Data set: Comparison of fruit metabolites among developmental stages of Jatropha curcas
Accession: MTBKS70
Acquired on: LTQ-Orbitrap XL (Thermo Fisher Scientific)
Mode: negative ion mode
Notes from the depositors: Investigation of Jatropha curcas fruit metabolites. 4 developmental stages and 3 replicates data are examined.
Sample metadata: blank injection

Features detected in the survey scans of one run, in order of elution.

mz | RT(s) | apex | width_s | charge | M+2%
323.171 | 2232 | 4.2e4 | 25 | - | -
577.400 | 2232 | 4.1e4 | 14 | - | -
386.074 | 2233 | 3.4e4 | 23 | - | -
435.241 | 2235 | 4.0e4 | 35 | - | -
439.282 | 2235 | 3.9e4 | 35 | - | -
521.257 | 2235 | 3.1e4 | 21 | - | -
829.317 | 2237 | 4.5e4 | 32 | - | -
389.235 | 2237 | 4.5e4 | 39 | - | -
218.965 | 2237 | 4.0e4 | 37 | - | -
1041.636 | 2237 | 3.6e4 | 21 | - | -
577.348 | 2239 | 3.7e4 | 21 | - | -
540.329 | 2239 | 3.2e4 | 51 | - | -
758.381 | 2239 | 3.2e4 | 14 | - | -
804.503 | 2239 | 2.9e4 | 14 | - | -
927.295 | 2240 | 3.3e4 | 11 | - | -
710.385 | 2240 | 3.3e4 | 18 | - | -
327.075 | 2244 | 5.0e4 | 19 | - | -
402.148 | 2244 | 4.5e4 | 66 | - | -
577.092 | 2244 | 3.9e4 | 14 | - | -
421.117 | 2244 | 3.0e4 | 25 | - | -
280.982 | 2246 | 4.3e4 | 21 | - | -
371.225 | 2246 | 3.4e4 | 16 | - | -
376.296 | 2247 | 5.6e4 | 39 | - | -
390.275 | 2247 | 4.1e4 | 21 | - | -
339.199 | 2247 | 2.9e4 | 18 | - | -
570.103 | 2249 | 5.7e4 | 76 | - | -
577.165 | 2249 | 3.6e4 | 26 | - | -
146.938 | 2249 | 3.2e4 | 28 | - | -
423.251 | 2249 | 3.1e4 | 14 | - | -
408.268 | 2251 | 4.7e4 | 18 | - | -
511.303 | 2251 | 4.6e4 | 21 | - | -
445.237 | 2251 | 4.1e4 | 58 | - | -
309.170 | 2251 | 4.0e4 | 11 | - | -
331.230 | 2251 | 3.9e4 | 21 | - | -
577.243 | 2251 | 3.1e4 | 11 | - | -
392.123 | 2251 | 2.8e4 | 18 | - | -
198.962 | 2253 | 3.9e4 | 18 | - | -
188.737 | 2253 | 3.1e4 | 25 | - | -
478.059 | 2253 | 3.0e4 | 9 | - | -
130.992 | 2254 | 4.6e4 | 145 | - | -
791.642 | 2254 | 3.0e4 | 14 | - | -
198.966 | 2256 | 6.5e4 | 18 | - | -
194.988 | 2256 | 5.6e4 | 19 | - | -
386.075 | 2256 | 4.1e4 | 28 | - | -
1053.292 | 2256 | 3.8e4 | 16 | - | -
774.325 | 2256 | 3.8e4 | 12 | - | -
417.092 | 2256 | 3.7e4 | 28 | - | -
220.967 | 2256 | 3.2e4 | 41 | - | -
463.272 | 2256 | 2.9e4 | 9 | - | -
531.247 | 2258 | 4.1e4 | 51 | - | -
321.173 | 2258 | 3.7e4 | 30 | - | -
124.980 | 2260 | 4.0e4 | 124 | - | -
190.928 | 2262 | 5.2e4 | 71 | - | -
482.004 | 2262 | 5.0e4 | 87 | - | -
407.250 | 2262 | 4.4e4 | 34 | - | -
1465.965 | 2262 | 3.5e4 | 41 | - | -
649.130 | 2263 | 4.3e4 | 30 | - | -
676.117 | 2263 | 3.8e4 | 81 | - | -
220.966 | 2263 | 3.3e4 | 56 | - | -
327.075 | 2265 | 4.9e4 | 19 | - | -
295.122 | 2265 | 4.6e4 | 11 | - | -
577.141 | 2265 | 3.9e4 | 14 | - | -
348.090 | 2265 | 3.4e4 | 16 | - | -
579.211 | 2269 | 4.5e4 | 121 | - | -
577.275 | 2269 | 4.0e4 | 19 | - | -
651.126 | 2269 | 3.1e4 | 19 | - | -
396.103 | 2270 | 4.1e4 | 96 | - | -
710.386 | 2270 | 3.3e4 | 21 | - | -
758.368 | 2270 | 3.0e4 | 9 | - | -
577.075 | 2272 | 4.4e4 | 18 | - | -
943.311 | 2272 | 4.0e4 | 78 | - | -
331.230 | 2272 | 3.5e4 | 41 | - | -
577.263 | 2274 | 6.1e4 | 23 | - | -
392.120 | 2274 | 3.3e4 | 21 | - | -
1323.648 | 2276 | 6.7e4 | 23 | - | -
417.230 | 2276 | 5.5e4 | 34 | - | -
408.268 | 2276 | 4.8e4 | 21 | - | -
567.247 | 2276 | 3.1e4 | 41 | - | -
550.259 | 2277 | 4.9e4 | 28 | - | -
565.232 | 2277 | 3.8e4 | 23 | - | -
878.332 | 2279 | 4.2e4 | 67 | - | -
1137.656 | 2281 | 3.6e4 | 35 | - | -
577.420 | 2281 | 3.2e4 | 19 | - | -
230.986 | 2283 | 4.3e4 | 72 | - | -
1041.606 | 2283 | 4.3e4 | 35 | - | -
390.275 | 2283 | 3.8e4 | 26 | - | -
577.404 | 2284 | 6.3e4 | 18 | - | -
867.290 | 2284 | 4.3e4 | 32 | - | -
318.218 | 2284 | 3.3e4 | 28 | - | -
836.356 | 2286 | 5.2e4 | 90 | - | -
577.241 | 2286 | 5.2e4 | 11 | - | -
511.303 | 2286 | 4.3e4 | 21 | - | -
577.339 | 2286 | 4.3e4 | 12 | - | -
439.283 | 2286 | 4.1e4 | 42 | - | -
791.635 | 2286 | 3.0e4 | 25 | - | -
892.314 | 2288 | 5.7e4 | 180 | - | -
295.121 | 2288 | 5.4e4 | 18 | - | -
774.324 | 2288 | 4.3e4 | 44 | - | -
444.089 | 2288 | 4.3e4 | 16 | - | -
195.139 | 2288 | 4.2e4 | 7 | - | -
197.914 | 2288 | 3.4e4 | 18 | - | -
323.171 | 2288 | 3.4e4 | 28 | - | -
371.225 | 2288 | 3.0e4 | 14 | - | -
349.098 | 2290 | 5.9e4 | 9 | - | -
568.105 | 2290 | 3.5e4 | 26 | - | -
463.272 | 2292 | 3.8e4 | 35 | - | -
651.127 | 2292 | 3.8e4 | 39 | - | -
964.503 | 2292 | 3.6e4 | 11 | - | -
1162.675 | 2292 | 3.4e4 | 19 | - | -
577.393 | 2293 | 3.6e4 | 21 | - | -
146.938 | 2293 | 3.2e4 | 28 | - | -
423.251 | 2295 | 3.8e4 | 34 | - | -
389.236 | 2297 | 4.0e4 | 30 | - | -
1041.636 | 2297 | 3.6e4 | 44 | - | -
415.109 | 2297 | 3.3e4 | 11 | - | -
450.315 | 2297 | 3.2e4 | 19 | - | -
384.137 | 2297 | 3.2e4 | 23 | - | -
430.972 | 2299 | 4.1e4 | 11 | - | -
577.513 | 2299 | 3.7e4 | 12 | - | -
402.152 | 2299 | 3.2e4 | 9 | - | -
715.518 | 2299 | 3.0e4 | 21 | - | -
377.272 | 2302 | 5.0e4 | 57 | - | -
419.139 | 2302 | 3.9e4 | 28 | - | -
124.980 | 2302 | 3.7e4 | 42 | - | -
386.075 | 2302 | 3.7e4 | 12 | - | -
758.368 | 2304 | 4.3e4 | 25 | - | -
304.100 | 2304 | 3.4e4 | 39 | - | -
577.340 | 2306 | 6.0e4 | 19 | - | -
577.357 | 2306 | 4.5e4 | 11 | - | -
1053.282 | 2306 | 4.4e4 | 18 | - | -
577.193 | 2306 | 3.5e4 | 23 | - | -
467.248 | 2306 | 3.4e4 | 28 | - | -
402.150 | 2307 | 4.0e4 | 37 | - | -
521.257 | 2307 | 3.9e4 | 34 | - | -
444.245 | 2307 | 3.6e4 | 26 | - | -
577.317 | 2309 | 5.7e4 | 25 | - | -
295.121 | 2309 | 5.3e4 | 14 | - | -
550.259 | 2309 | 5.2e4 | 18 | - | -
715.221 | 2309 | 3.9e4 | 21 | - | -
423.251 | 2309 | 3.9e4 | 46 | - | -
313.238 | 2311 | 5.3e4 | 46 | - | -
577.328 | 2311 | 4.7e4 | 21 | - | -
831.593 | 2311 | 4.0e4 | 26 | - | -
327.860 | 2311 | 3.1e4 | 16 | - | -
444.089 | 2313 | 3.8e4 | 19 | - | -
271.191 | 2313 | 3.6e4 | 18 | - | -
577.155 | 2315 | 4.6e4 | 25 | - | -
460.912 | 2315 | 3.3e4 | 18 | - | -
486.285 | 2316 | 4.4e4 | 14 | - | -
197.916 | 2316 | 3.2e4 | 11 | - | -
685.470 | 2318 | 4.3e4 | 134 | - | -
220.965 | 2318 | 3.7e4 | 39 | - | -
829.317 | 2320 | 5.4e4 | 39 | - | -
380.975 | 2320 | 4.0e4 | 7 | - | -
577.075 | 2322 | 3.9e4 | 30 | - | -
695.394 | 2322 | 3.8e4 | 25 | - | -
190.928 | 2322 | 3.8e4 | 9 | - | -
430.972 | 2322 | 3.3e4 | 18 | - | -
230.986 | 2322 | 3.1e4 | 16 | - | -
1162.674 | 2323 | 3.8e4 | 16 | - | -
520.214 | 2325 | 6.7e4 | 49 | - | -
752.414 | 2325 | 3.1e4 | 21 | - | -
331.230 | 2327 | 3.3e4 | 7 | - | -
403.145 | 2327 | 3.2e4 | 11 | - | -
478.058 | 2327 | 2.8e4 | 12 | - | -
389.235 | 2329 | 5.0e4 | 12 | - | -
346.295 | 2329 | 4.2e4 | 23 | - | -
180.989 | 2329 | 3.6e4 | 16 | - | -
576.115 | 2330 | 6.8e4 | 39 | - | -
661.388 | 2330 | 4.8e4 | 23 | - | -
467.249 | 2330 | 4.3e4 | 57 | - | -
1041.632 | 2330 | 4.1e4 | 11 | - | -
371.225 | 2330 | 3.1e4 | 32 | - | -
964.502 | 2332 | 4.5e4 | 25 | - | -
321.174 | 2332 | 3.6e4 | 32 | - | -
577.403 | 2334 | 4.2e4 | 16 | - | -
511.303 | 2334 | 3.8e4 | 30 | - | -
577.370 | 2336 | 6.1e4 | 32 | - | -
1324.648 | 2336 | 4.4e4 | 26 | - | -
386.075 | 2336 | 3.7e4 | 16 | - | -
631.226 | 2336 | 3.1e4 | 23 | - | -
379.243 | 2336 | 2.9e4 | 14 | - | -
705.254 | 2338 | 7.0e4 | 41 | - | -
402.148 | 2338 | 5.4e4 | 46 | - | -
1100.682 | 2338 | 5.3e4 | 42 | - | -
577.348 | 2338 | 4.6e4 | 16 | - | -
577.252 | 2338 | 4.5e4 | 11 | - | -
577.329 | 2338 | 4.1e4 | 23 | - | -
229.180 | 2338 | 3.4e4 | 19 | - | -
706.247 | 2338 | 3.0e4 | 35 | - | -
348.088 | 2338 | 3.0e4 | 14 | - | -
878.333 | 2339 | 5.2e4 | 19 | - | -
573.067 | 2339 | 3.8e4 | 64 | - | -
220.967 | 2341 | 3.4e4 | 23 | - | -
565.232 | 2341 | 3.3e4 | 44 | - | -
494.122 | 2343 | 4.9e4 | 16 | - | -
577.439 | 2343 | 3.4e4 | 21 | - | -
774.324 | 2345 | 5.0e4 | 41 | - | -
486.284 | 2345 | 3.5e4 | 14 | - | -
346.296 | 2345 | 3.4e4 | 21 | - | -
